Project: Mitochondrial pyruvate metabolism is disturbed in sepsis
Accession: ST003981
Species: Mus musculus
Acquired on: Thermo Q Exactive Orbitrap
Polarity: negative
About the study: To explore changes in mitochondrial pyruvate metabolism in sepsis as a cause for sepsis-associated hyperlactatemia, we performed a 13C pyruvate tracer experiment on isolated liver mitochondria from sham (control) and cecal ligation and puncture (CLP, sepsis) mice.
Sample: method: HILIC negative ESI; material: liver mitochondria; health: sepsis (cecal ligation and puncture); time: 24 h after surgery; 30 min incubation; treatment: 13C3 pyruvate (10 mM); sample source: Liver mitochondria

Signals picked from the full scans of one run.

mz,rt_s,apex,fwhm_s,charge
156.012,319,1.9e6,6,1
291.069,319,6.4e5,85,-
366.052,319,4.9e5,87,-
307.988,320,1.5e7,8,-
79.957,320,1.1e7,3,-
235.973,320,7.9e6,9,-
533.077,320,9.0e5,69,-
115.920,320,1.1e6,8,-
417.122,320,6.0e5,22,-
93.972,321,5.9e5,8,-
94.030,321,1.4e6,7,-
122.024,321,1.4e6,6,-
79.957,322,1.1e7,10,-
209.064,322,5.3e6,74,-
161.045,322,4.4e6,10,-
236.970,322,3.2e6,38,-
114.056,322,2.5e6,6,-
101.024,322,2.5e6,12,-
113.024,322,2.2e6,4,-
103.040,322,1.2e6,2,-
134.894,322,1.0e6,9,-
147.030,322,5.3e5,6,-
384.024,324,3.8e6,91,-
208.144,324,6.8e5,5,-
579.281,324,6.4e5,50,-
386.020,324,1.6e6,91,-
307.988,326,1.5e7,6,-
207.985,326,6.7e5,9,-
357.998,328,9.0e5,43,-
235.972,328,7.5e6,6,-
210.070,328,1.8e6,18,-
79.957,329,1.0e7,2,-
103.040,329,1.2e6,8,-
208.095,330,7.1e5,11,1
208.033,330,7.0e5,19,-
93.972,330,5.0e5,5,-
113.024,331,1.9e6,8,-
114.056,332,2.7e6,11,-
207.986,332,6.5e5,5,-
208.052,332,5.1e5,3,-
271.059,332,5.0e5,33,-
208.142,333,5.5e5,4,-
417.122,333,5.5e5,21,-
618.345,334,7.3e5,85,-
208.072,334,1.1e6,10,-
291.070,334,6.2e5,16,-
113.024,335,2.1e6,12,-
93.972,335,5.9e5,10,-
208.050,335,5.5e5,3,-
161.045,336,4.1e6,17,-
119.035,336,2.4e6,30,-
503.226,336,5.2e5,40,-
208.069,336,3.7e6,11,-
208.034,336,5.2e5,11,-
79.957,337,7.2e6,2,-
115.920,337,1.6e6,9,-
562.283,337,6.3e5,62,-
578.278,337,2.8e6,68,-
235.973,339,8.8e6,10,-
236.970,339,3.7e6,13,-
276.051,339,1.1e6,25,1
234.975,341,1.1e7,25,-
290.066,341,6.0e6,61,-
156.103,341,4.0e6,22,-
208.095,341,5.3e5,9,-
141.017,342,1.0e7,4,-
208.070,344,1.9e6,3,1
304.051,344,6.5e5,16,-
235.973,345,9.5e6,6,-
116.928,345,1.1e7,9,-
113.024,347,2.0e6,3,-
141.017,348,1.3e7,6,-
116.928,348,1.3e7,3,-
161.045,348,3.9e6,7,-
115.920,348,2.9e6,12,-
141.017,349,1.4e7,8,-
234.975,349,1.3e7,14,-
96.009,354,5.3e5,268,-
155.002,358,4.8e6,20,-
161.045,358,3.8e6,9,-
114.056,358,2.9e6,142,-
156.012,358,2.0e6,81,-
194.905,358,6.8e5,23,-
141.017,360,1.3e7,4,-
116.928,360,1.3e7,4,-
164.071,360,4.4e6,26,-
87.045,360,3.2e6,89,-
141.017,365,1.5e7,13,-
116.928,365,1.4e7,25,-
187.108,371,3.0e6,11,1
231.134,371,6.2e6,15,1
281.113,371,1.4e6,15,1
219.080,371,5.0e5,12,-
201.124,372,1.1e7,15,1
156.103,372,4.8e6,54,-
258.145,372,9.9e5,14,1
141.017,372,1.5e7,6,-
217.118,373,2.2e6,14,-
141.017,375,1.5e7,6,-
116.928,375,1.2e7,6,-
158.118,378,7.1e6,10,1
240.121,379,5.5e5,9,-
335.076,379,5.4e5,11,-
193.082,381,1.2e7,21,-
275.084,381,1.1e6,21,-
310.019,382,7.0e5,25,-
315.165,382,5.5e5,8,-
161.045,384,4.1e6,38,-
119.035,384,2.5e6,36,1
116.928,385,1.5e7,7,-
236.970,385,1.1e7,16,-
115.921,387,3.6e6,38,-
177.968,387,1.9e6,118,-
220.959,387,1.6e6,110,1
174.954,387,9.1e5,116,-
222.955,390,5.7e5,108,-
116.928,391,1.5e7,11,-
236.970,391,1.2e7,12,-
221.957,391,2.4e6,119,1
160.061,392,7.9e5,7,-
101.024,393,3.3e6,68,-
244.129,395,1.6e6,12,-
155.002,397,6.2e6,38,-
146.046,397,3.4e6,5,-
103.040,397,2.8e6,50,-
157.091,397,2.3e6,4,-
148.052,399,1.6e6,3,-
217.082,399,1.4e6,8,1
215.139,400,3.4e6,22,1
212.074,401,1.0e7,8,-
274.028,401,5.2e5,8,-
179.073,401,5.1e5,6,-
157.091,402,1.2e7,6,-
156.085,402,1.6e6,6,-
161.045,402,3.8e6,8,-
101.024,402,3.5e6,8,-
115.921,402,3.4e6,8,-
103.040,402,3.2e6,8,-
112.098,402,7.9e5,6,-
151.062,403,4.4e6,6,-
149.056,403,3.6e6,6,-
128.035,403,3.5e6,6,1
150.059,403,3.1e6,6,-
102.056,403,2.1e6,8,1
117.929,403,2.1e6,62,-
168.028,403,1.6e6,8,1
262.983,403,1.5e6,8,1
261.985,403,1.1e6,8,-
228.048,403,8.9e5,8,-
234.972,406,7.7e5,4,-
146.046,407,1.5e7,4,-
113.024,407,2.3e6,66,-
383.112,409,5.7e5,12,-
371.191,410,1.2e6,8,1
333.057,411,1.0e7,7,1
132.030,413,4.4e6,22,-
98.061,416,5.4e5,195,-
87.045,418,3.2e6,193,-
171.041,418,1.0e6,10,-
115.921,419,3.8e6,17,-
113.024,419,2.1e6,10,-
154.012,422,6.6e5,19,-
241.011,422,5.8e5,12,-
248.968,424,6.1e5,24,-
258.037,424,5.5e5,11,-
260.087,425,1.2e6,16,1
115.921,427,4.2e6,5,-
280.175,427,6.2e5,172,-
113.024,427,2.1e6,4,-
184.895,428,7.9e5,93,-
113.024,430,2.1e6,3,1
193.035,435,3.5e6,20,1
302.961,436,8.5e5,119,-
140.986,436,6.8e5,165,-
303.959,436,1.4e6,120,-
262.165,439,9.8e5,185,-
353.941,440,6.8e5,116,-
132.066,443,5.4e5,192,-
271.939,444,4.8e6,146,-
156.103,444,4.0e6,134,-
202.987,444,7.4e5,159,-
251.103,452,2.4e6,18,1
322.185,455,1.5e6,200,-
316.120,455,6.3e5,175,-
115.921,455,5.9e6,31,-
161.045,455,4.4e6,198,-
140.108,455,2.9e6,204,-
113.024,456,2.5e6,89,1
279.133,457,6.0e5,20,-
115.921,462,5.9e6,4,-
292.129,463,3.5e6,17,1
247.111,463,3.2e6,23,1
127.001,463,3.9e6,114,-
195.050,463,2.6e6,34,1
300.125,468,2.7e6,117,-
233.096,479,7.9e5,18,-
324.091,479,7.6e5,46,-
372.187,480,1.6e6,13,1
135.030,481,8.5e5,50,-
159.122,482,5.6e5,87,-
